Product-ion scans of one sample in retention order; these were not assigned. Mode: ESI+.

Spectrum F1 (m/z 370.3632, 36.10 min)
353.3087 (112), 352.3565 (999), 342.3709 (33), 340.4205 (28), 335.3080 (151), 334.3341 (63), 328.3820 (26), 324.3177 (89), 323.3490 (32), 314.3134 (370), 310.3284 (33), 296.3114 (66), 167.0402 (34), 124.0998 (23)

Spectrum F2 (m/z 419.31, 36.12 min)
363.1983 (317), 362.1959 (92), 307.1353 (56), 306.1349 (34), 149.0233 (999), 123.1166 (37), 109.1012 (35), 95.0855 (33)

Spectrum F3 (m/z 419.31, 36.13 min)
401.3792 (131), 363.1874 (216), 362.2361 (65), 307.2400 (55), 293.1584 (227), 289.2381 (124), 279.1830 (40), 275.1451 (999), 274.2649 (74), 261.0860 (149), 167.0692 (27), 149.0016 (63), 141.1109 (121), 127.0890 (858), 113.1005 (103), 85.1135 (295), 71.0857 (98)

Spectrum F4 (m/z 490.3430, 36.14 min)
473.3801 (283), 472.4415 (331), 462.4760 (28), 455.3235 (65), 446.5197 (28), 434.3039 (999), 433.3010 (190), 432.4311 (31), 416.3515 (26), 378.3152 (77), 377.2554 (38), 151.1873 (22), 123.1428 (22)

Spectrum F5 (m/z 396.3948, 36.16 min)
379.2948 (138), 378.2926 (999), 368.4415 (235), 364.4054 (40), 360.3344 (162), 354.3354 (513), 351.3836 (44), 350.1621 (86), 340.3260 (63), 338.4196 (63), 337.3929 (91), 336.2992 (134), 327.3077 (126), 323.3248 (153), 298.3214 (73), 284.3247 (88), 270.2582 (124), 151.1615 (54), 130.1068 (43), 125.1450 (42), 123.1314 (44), 111.1380 (39)

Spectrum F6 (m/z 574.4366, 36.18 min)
565.4125 (119), 557.5274 (532), 556.5037 (869), 555.4707 (437), 538.5273 (165), 529.3563 (156), 519.3542 (104), 518.5517 (615), 517.5240 (139), 516.4234 (662), 515.3729 (298), 473.3594 (258), 462.4770 (213), 461.4063 (128), 455.3486 (104), 427.3764 (141), 377.3106 (111), 283.2494 (88), 256.2254 (463), 255.2011 (999), 228.1928 (329), 227.1160 (939)

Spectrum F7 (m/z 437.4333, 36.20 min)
420.3167 (182), 419.4091 (999), 401.4399 (469), 393.4343 (159), 391.3978 (190), 277.2681 (145), 233.2215 (151), 207.1928 (174), 193.1871 (504), 191.2073 (241), 179.1789 (269), 165.1296 (390), 153.1303 (169), 151.1188 (720), 139.1457 (230), 137.1097 (358), 125.0843 (370), 123.1052 (484), 111.1245 (356), 109.0886 (547), 97.0875 (263), 95.0992 (261)

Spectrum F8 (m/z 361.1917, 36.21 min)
361.1927 (999), 305.1301 (779), 249.0675 (199)

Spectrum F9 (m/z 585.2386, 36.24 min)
568.2728 (999), 567.5952 (551), 566.3361 (70), 529.2983 (116), 475.3510 (70), 442.3631 (31), 441.3986 (56), 419.2952 (39), 339.9772 (196), 211.1531 (309)

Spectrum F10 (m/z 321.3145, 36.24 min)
321.3149 (999), 303.3048 (181), 265.0625 (23), 191.1801 (12), 177.1638 (17), 163.1481 (25), 151.1482 (17), 149.1325 (39), 139.1121 (10), 137.1325 (29), 135.1169 (51), 125.1324 (24), 125.0960 (17), 123.1169 (55), 121.1012 (37), 111.1167 (76), 111.0804 (24), 109.1011 (76), 107.0854 (14), 97.1009 (103), 97.0645 (14), 95.0853 (75)

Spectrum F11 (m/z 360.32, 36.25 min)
360.3237 (999), 305.1298 (927), 249.0670 (109)

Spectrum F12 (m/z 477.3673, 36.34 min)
460.3625 (107), 459.4636 (999), 458.6833 (87), 441.4045 (143), 431.3945 (45), 421.2622 (256), 420.2671 (83), 419.4154 (60), 417.3661 (28), 389.3311 (27), 353.3177 (36), 335.3057 (34), 193.1533 (49), 191.1759 (29), 179.2136 (29), 177.1497 (29), 165.1385 (32), 163.2081 (29), 151.1128 (137), 125.1372 (30), 123.0535 (62), 109.1414 (65)

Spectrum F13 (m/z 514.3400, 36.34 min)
514.3442 (999), 458.2820 (493), 402.2188 (214), 326.1874 (17), 308.1774 (13), 252.1146 (16)

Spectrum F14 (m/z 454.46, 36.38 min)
437.3810 (999), 436.4481 (232), 422.4461 (37), 419.4490 (39), 409.3109 (21), 408.4471 (30), 399.3583 (25), 394.2533 (61), 391.3883 (22)

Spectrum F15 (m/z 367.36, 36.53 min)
349.3076 (999), 331.3238 (290), 311.2064 (106), 309.3465 (58), 297.2428 (61), 293.3437 (64), 283.3539 (77), 255.3042 (72), 241.2436 (48), 205.2090 (60), 191.1899 (132), 177.2249 (58), 167.1313 (60), 163.1829 (61), 151.1342 (70), 149.1050 (125), 137.1244 (80), 125.1016 (63), 123.1314 (120), 111.1191 (93), 109.0856 (108), 95.1037 (56)

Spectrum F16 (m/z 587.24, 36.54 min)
570.3158 (999), 569.6307 (932), 568.6378 (123), 557.6678 (29), 545.4794 (25), 542.4691 (23), 541.4066 (21), 531.3628 (91), 530.5624 (44), 529.5468 (89), 528.5037 (21), 527.6108 (39), 514.4056 (44), 477.4064 (33), 476.3585 (23), 343.0496 (21), 342.0323 (101), 340.9490 (29), 340.0172 (40), 213.2209 (68), 212.2368 (89), 211.2291 (232)

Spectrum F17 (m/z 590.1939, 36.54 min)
590.2009 (999), 547.9329 (166), 531.4781 (409), 477.3726 (209), 469.4794 (162), 447.9018 (167), 440.8065 (145), 350.1017 (152), 291.2319 (179), 262.7283 (142), 227.9076 (144), 183.9496 (133), 133.0858 (246), 109.1014 (279), 104.1071 (181)

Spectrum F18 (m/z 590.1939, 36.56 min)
573.3984 (999), 572.4796 (877), 571.5174 (492), 558.4239 (119), 555.4715 (93), 554.5665 (127), 553.6972 (72), 546.5986 (88), 545.2985 (216), 544.5178 (118), 543.5659 (107), 532.6165 (293), 531.4964 (228), 530.5321 (264), 529.4642 (252), 527.5863 (108), 516.4998 (71), 490.2651 (109), 478.5443 (82), 477.4687 (82), 476.3362 (122), 435.3674 (97)

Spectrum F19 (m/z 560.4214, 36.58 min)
551.9039 (118), 543.4924 (311), 542.5051 (688), 541.4907 (107), 539.6816 (49), 525.3555 (103), 524.4145 (76), 515.4953 (211), 514.6855 (50), 513.5258 (55), 505.4277 (66), 504.3847 (173), 503.5067 (45), 501.4931 (65), 500.4941 (112), 498.3923 (107), 476.2540 (318), 475.4661 (117), 474.5731 (65), 473.2748 (999), 420.4479 (93), 322.3498 (59)

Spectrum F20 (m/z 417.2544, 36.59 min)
417.2548 (114), 361.1924 (999), 305.1298 (256), 249.0674 (23)

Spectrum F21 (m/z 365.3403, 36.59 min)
365.3396 (628), 347.3304 (359), 197.1534 (216), 179.1792 (218), 179.1429 (262), 169.1222 (211), 165.1637 (346), 165.1272 (270), 155.1066 (468), 151.1480 (630), 151.1116 (344), 141.0910 (287), 137.1324 (735), 137.0960 (418), 127.0752 (332), 123.1167 (834), 123.0804 (333), 113.0594 (999), 111.1166 (290), 109.1009 (823), 97.1008 (354), 95.0851 (532)

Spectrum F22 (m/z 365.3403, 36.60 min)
347.3260 (999), 329.3340 (114), 319.3201 (284), 309.2598 (162), 295.2485 (168), 291.3418 (104), 281.2581 (242), 267.2013 (194), 253.2278 (193), 239.1983 (214), 235.2062 (78), 225.2039 (209), 221.1791 (82), 211.1459 (166), 207.2133 (88), 197.1650 (136), 183.1331 (106), 179.1707 (102), 169.0956 (93), 165.1607 (77), 137.1472 (91), 123.1031 (86)

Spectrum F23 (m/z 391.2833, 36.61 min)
373.3945 (167), 333.3985 (27), 279.1534 (909), 277.8329 (21), 261.1130 (150), 167.0388 (217), 149.0150 (999), 71.0827 (139)

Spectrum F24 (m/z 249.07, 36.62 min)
231.1675 (999), 221.1964 (82), 207.1086 (119), 203.2286 (115), 193.1409 (274), 189.1442 (84), 187.2383 (66), 179.1828 (114), 177.2057 (92), 165.1816 (192), 163.1400 (94), 155.1173 (71), 149.1251 (246), 135.1131 (88), 127.0994 (52), 125.1685 (58), 123.0760 (288), 113.0641 (37), 109.0940 (151), 99.0273 (36), 95.1208 (40), 81.1171 (75)

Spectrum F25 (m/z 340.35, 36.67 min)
323.3409 (999), 305.3297 (438), 304.3713 (80), 303.3411 (30), 284.3044 (43), 270.2971 (35), 242.2535 (47), 227.1935 (25), 199.2236 (21), 185.1661 (20), 97.1288 (24)

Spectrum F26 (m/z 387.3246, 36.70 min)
370.3859 (691), 369.4153 (213), 331.2800 (48), 261.2325 (38), 219.1129 (90), 201.1600 (999), 173.1647 (90), 163.1690 (23)

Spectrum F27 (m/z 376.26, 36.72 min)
359.2655 (592), 358.3513 (999), 357.4065 (75), 342.3807 (44), 341.3165 (119), 331.3418 (40), 321.1924 (286), 320.2675 (132), 302.1811 (235), 294.2850 (42), 293.2211 (458), 292.2684 (62), 264.1875 (48), 209.1340 (58), 208.1109 (70), 207.2386 (136), 179.1461 (71), 165.1818 (107), 157.1451 (63), 138.1224 (76), 123.1351 (135), 109.0925 (134)

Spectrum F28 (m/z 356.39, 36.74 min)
339.3952 (63), 338.3450 (999), 328.3947 (129), 326.3666 (70), 321.3795 (30), 314.2790 (44), 310.3501 (314), 300.2914 (564), 296.2505 (22), 295.3666 (20), 286.1671 (31), 270.2969 (30), 268.2473 (37), 240.2435 (75), 212.2474 (146), 184.1982 (113)

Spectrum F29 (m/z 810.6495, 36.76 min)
793.6912 (45), 792.7537 (47), 625.5447 (119), 603.6326 (22), 473.2708 (999), 417.3235 (120), 361.2360 (35), 338.3265 (48), 207.8967 (27)

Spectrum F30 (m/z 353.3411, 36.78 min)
336.3430 (46), 335.3349 (999), 317.3240 (255), 311.3144 (58), 303.3421 (96), 297.3653 (110), 295.2918 (127), 279.2941 (42), 269.3000 (77), 265.1785 (39), 255.3080 (60), 241.2719 (36), 239.1180 (44), 177.1987 (72), 151.1273 (83), 149.1671 (62), 143.1127 (69), 139.1811 (38), 137.1535 (50), 125.1226 (80), 109.1265 (56), 95.0879 (57)

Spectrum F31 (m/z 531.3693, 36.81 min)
514.4124 (112), 513.4417 (999), 512.6888 (86), 511.9749 (41), 503.5330 (170), 489.5488 (89), 486.5406 (199), 475.2873 (974), 474.4872 (166), 471.4085 (75), 459.4709 (138), 457.3495 (72), 449.3246 (46), 433.2114 (48), 419.3970 (124), 418.3303 (53), 402.7630 (114), 383.2009 (47), 325.1029 (49), 296.3643 (40), 253.0569 (48), 221.2060 (49)

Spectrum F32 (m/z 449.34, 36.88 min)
432.3773 (74), 431.4379 (999), 430.7709 (42), 419.3613 (160), 403.4285 (46), 393.4245 (62), 389.4644 (45), 375.4129 (39), 371.3280 (25), 361.3095 (27), 337.3688 (25), 307.2376 (41), 291.2885 (23), 279.2746 (28), 267.2788 (25), 207.2114 (33), 205.2250 (24), 191.2423 (29), 181.1316 (31), 137.1511 (25), 123.1445 (83), 109.1457 (37)

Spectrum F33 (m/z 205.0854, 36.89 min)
205.0864 (923), 196.9872 (278), 163.1460 (298), 158.0596 (256), 149.1327 (918), 135.1168 (999), 123.1170 (303), 121.8926 (316), 121.1007 (820), 109.1013 (298), 104.1380 (275), 95.9456 (296)

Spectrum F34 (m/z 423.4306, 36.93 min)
406.3984 (96), 405.3857 (999), 387.4286 (128), 377.3731 (150), 367.2311 (469), 363.3609 (47), 350.3525 (158), 349.3387 (64), 321.3788 (47), 307.3129 (44), 279.2665 (52), 265.2469 (42), 195.1456 (44), 155.1246 (309), 151.1082 (77), 140.1263 (378), 137.1791 (69), 125.1567 (44), 123.0999 (156), 111.0585 (51), 109.0906 (62), 99.0615 (488)

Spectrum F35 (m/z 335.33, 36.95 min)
317.3600 (999), 277.3037 (42), 233.2141 (105), 209.2221 (57), 205.2012 (52), 191.1631 (370), 181.1644 (47), 177.2247 (139), 167.1722 (247), 151.1131 (70), 149.1905 (119), 139.1199 (46), 137.1231 (79), 135.1073 (56), 125.1350 (114), 123.1364 (214), 121.1134 (64), 111.1095 (103), 109.0851 (189), 107.1256 (45), 97.1352 (75), 83.1082 (43)

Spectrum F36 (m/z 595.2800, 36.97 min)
578.0980 (999), 576.5032 (95), 559.6701 (21), 539.2581 (199), 537.4761 (35), 535.5374 (30), 521.4275 (31), 507.4206 (26), 371.0971 (29), 321.9662 (289), 283.2642 (30), 255.1003 (22), 239.2191 (225)

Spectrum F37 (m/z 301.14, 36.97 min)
301.1409 (999), 283.3170 (25), 282.3154 (151), 273.2614 (105), 272.2579 (230), 245.0790 (22), 240.2321 (63), 206.1913 (13), 206.1812 (12), 178.9764 (13), 166.8103 (14), 140.1436 (34), 137.8864 (13), 132.1281 (12), 105.8913 (12)

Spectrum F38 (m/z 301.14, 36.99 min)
284.2326 (286), 283.2811 (999), 272.3369 (296), 265.3232 (188), 264.2228 (57), 259.1905 (58), 255.2096 (144), 245.1865 (723), 241.2981 (187), 227.1251 (313), 217.1556 (223), 213.0492 (85), 203.1434 (144), 198.1209 (87), 175.1088 (55), 171.0829 (45), 163.1636 (46), 147.1811 (142), 140.1626 (70), 135.1701 (105), 105.0874 (68), 69.0019 (68)

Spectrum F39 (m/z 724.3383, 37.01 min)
707.5235 (999), 706.5579 (922), 705.5712 (305), 692.6394 (121), 689.7114 (204), 679.5075 (218), 666.6107 (215), 665.5283 (137), 664.6303 (191), 663.7100 (112), 661.5607 (193), 650.4917 (143), 643.6920 (157), 637.4083 (143), 630.5848 (188), 621.9648 (176), 592.5793 (116), 551.6519 (138), 364.2698 (257), 362.2819 (122), 361.3347 (328), 312.3052 (123)

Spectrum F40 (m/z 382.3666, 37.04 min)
382.3701 (840), 364.3595 (240), 354.3728 (321), 352.3564 (42), 340.3571 (53), 324.3279 (22), 323.3306 (999), 308.3306 (61), 298.3106 (51), 284.3309 (322), 282.3140 (23), 114.0910 (102), 111.1165 (32), 109.1010 (28), 100.0753 (28), 99.0437 (39), 98.0961 (36), 97.1007 (39), 95.0849 (31)

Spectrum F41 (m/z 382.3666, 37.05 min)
365.4175 (136), 364.4294 (712), 354.4370 (999), 352.4289 (38), 346.3939 (44), 340.3763 (48), 337.3396 (55), 336.2804 (25), 325.3370 (51), 324.3623 (38), 323.4031 (328), 310.3741 (27), 308.3584 (85), 282.2798 (30), 270.3011 (49), 114.1296 (20)

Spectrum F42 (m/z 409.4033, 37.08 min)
391.3942 (146), 205.1951 (85), 193.1950 (98), 191.1795 (172), 179.1797 (115), 177.1640 (121), 165.1637 (234), 163.1478 (149), 151.1480 (551), 149.1323 (133), 137.1324 (503), 135.1166 (114), 127.1117 (132), 125.1323 (269), 123.1167 (999), 121.1007 (122), 113.0955 (93), 111.1166 (570), 109.1010 (943), 99.0800 (118), 97.1008 (579), 95.0852 (517)

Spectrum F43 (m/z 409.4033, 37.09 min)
392.2251 (52), 391.3355 (999), 373.3792 (200), 365.3983 (43), 353.3400 (50), 352.4159 (34), 267.3277 (41), 249.2882 (36), 207.1729 (47), 205.2032 (39), 193.1758 (95), 179.1366 (54), 165.1439 (109), 151.1201 (182), 139.1186 (45), 137.1137 (69), 125.0605 (59), 123.1167 (130), 111.1263 (56), 109.0721 (116), 97.1210 (48), 95.1132 (60)

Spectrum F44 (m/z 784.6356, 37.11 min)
599.4928 (39), 577.5176 (94), 473.3166 (286), 417.2550 (962), 361.1924 (999), 312.3256 (155), 305.1314 (43), 207.9980 (243), 184.0732 (467), 166.1582 (21), 120.9663 (35)

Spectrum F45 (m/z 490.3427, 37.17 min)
434.2511 (325), 378.1902 (999), 377.1878 (416), 349.6551 (43), 340.7059 (44), 336.3675 (43), 335.3359 (36), 334.7788 (34), 322.1290 (194), 321.1275 (79), 226.8563 (36), 215.1573 (45), 212.8041 (36), 203.1008 (37), 183.0815 (38), 136.1784 (32), 133.8322 (47), 119.8745 (37), 102.0243 (32), 97.1003 (32)

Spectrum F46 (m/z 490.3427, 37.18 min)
473.3853 (234), 472.4380 (367), 455.3508 (48), 454.4275 (30), 435.0963 (37), 434.3176 (999), 433.4793 (251), 431.4651 (21), 378.2646 (110), 377.1903 (31), 306.2576 (26)

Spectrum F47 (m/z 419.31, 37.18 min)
401.3767 (21), 363.1990 (350), 362.1964 (119), 307.1358 (44), 306.1353 (32), 177.1256 (29), 167.0341 (29), 149.0603 (40), 149.0232 (999), 123.1167 (57), 109.1010 (32), 97.1010 (22), 95.0857 (26)

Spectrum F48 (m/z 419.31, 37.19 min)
402.2450 (27), 401.3169 (185), 363.2221 (395), 362.2364 (129), 361.1599 (33), 307.1451 (74), 293.1947 (305), 292.2325 (22), 289.0511 (180), 279.0868 (24), 275.0918 (999), 261.0762 (214), 167.0388 (37), 149.0219 (180), 141.1382 (158), 127.0807 (677), 113.1138 (115), 99.1180 (41), 85.1075 (242), 71.0904 (99)

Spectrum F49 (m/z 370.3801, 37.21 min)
352.3570 (999), 340.3586 (73), 328.3632 (22), 325.3295 (238), 324.3261 (152), 314.3408 (45), 314.1873 (188), 310.3460 (61), 310.3134 (43), 296.3314 (24), 296.2979 (23), 284.3320 (53), 282.3183 (32), 184.1689 (25), 142.1227 (37), 128.1071 (20), 111.1168 (21), 106.0861 (21), 96.0870 (22)

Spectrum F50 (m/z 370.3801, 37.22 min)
355.0233 (25), 353.4298 (106), 352.4043 (999), 342.3706 (44), 335.3542 (73), 334.3086 (20), 324.3918 (23), 314.2814 (103), 296.2643 (55)

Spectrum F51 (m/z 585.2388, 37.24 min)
568.2234 (999), 567.5967 (235), 566.5065 (64), 529.3954 (37), 475.2930 (38), 339.9645 (168), 211.1621 (235)

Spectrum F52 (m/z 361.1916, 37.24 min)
361.1926 (999), 305.1299 (832), 249.0674 (220), 175.1116 (17)

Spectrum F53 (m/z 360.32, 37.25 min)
360.3240 (999), 305.1300 (707), 249.0678 (90)

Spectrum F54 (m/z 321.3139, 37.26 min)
321.3146 (999), 303.3045 (186), 265.0623 (24), 247.2416 (12), 177.1637 (18), 165.1633 (11), 163.1480 (25), 151.1479 (17), 149.1323 (41), 137.1325 (31), 135.1168 (49), 125.1322 (25), 125.0960 (15), 123.1167 (51), 121.1010 (39), 111.1166 (79), 111.0802 (23), 109.1010 (76), 107.0853 (12), 97.1008 (103), 97.0645 (15), 95.0852 (83)

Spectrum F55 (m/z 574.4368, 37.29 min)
565.4729 (228), 557.4876 (354), 556.6144 (949), 555.7022 (335), 542.5263 (67), 539.3690 (113), 538.5845 (80), 529.4511 (123), 519.1270 (229), 518.4181 (219), 517.5397 (150), 516.4675 (488), 515.5212 (148), 514.5847 (106), 473.5086 (67), 462.6864 (117), 427.2419 (79), 283.2964 (72), 255.2693 (951), 229.2794 (69), 228.1913 (257), 227.1729 (999)

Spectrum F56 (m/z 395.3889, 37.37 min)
379.4172 (123), 378.3924 (999), 366.3832 (28), 354.3681 (244), 351.4117 (48), 350.3556 (56), 340.4176 (41), 337.3974 (77), 336.3998 (190), 322.3973 (32), 321.3278 (28), 310.3794 (25), 309.3417 (34), 298.3500 (46), 296.3183 (27), 276.3395 (37), 256.2787 (27), 250.2486 (30), 191.2110 (29), 165.1849 (40), 130.1624 (43), 111.1506 (49)

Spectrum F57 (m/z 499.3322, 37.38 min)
499.3328 (158), 443.2707 (999), 387.2079 (143)

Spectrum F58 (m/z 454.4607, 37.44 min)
437.4132 (999), 436.4977 (349), 422.5027 (42), 419.3772 (48), 409.3779 (50), 398.4104 (21), 396.4548 (27), 394.3477 (54), 391.3945 (28)

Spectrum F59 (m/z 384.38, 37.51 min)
384.3837 (461), 366.3724 (107), 323.3306 (999), 298.3098 (35), 114.0548 (22)

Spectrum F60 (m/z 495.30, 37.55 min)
478.4607 (395), 477.4767 (999), 476.5110 (293), 467.4017 (41), 462.6835 (39), 459.5315 (80), 449.5264 (89), 448.4573 (853), 439.2009 (275), 438.3279 (41), 437.4757 (98), 435.4329 (110), 421.3747 (35), 407.4369 (44), 397.3483 (55), 383.2576 (38), 325.3549 (44), 323.3746 (90), 309.2910 (174), 268.3306 (45), 227.1667 (57), 226.1724 (94)

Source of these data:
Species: Homo sapiens
Acquired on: LTQ Orbitrap Velos
Study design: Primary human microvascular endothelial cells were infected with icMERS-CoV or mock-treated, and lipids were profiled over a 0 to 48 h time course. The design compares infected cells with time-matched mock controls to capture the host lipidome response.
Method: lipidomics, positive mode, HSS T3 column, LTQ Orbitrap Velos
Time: 48 h
Extract: MPLEx chloroform phase (lipids)
Material: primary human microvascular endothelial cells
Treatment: icMERS-CoV infection
Dataset: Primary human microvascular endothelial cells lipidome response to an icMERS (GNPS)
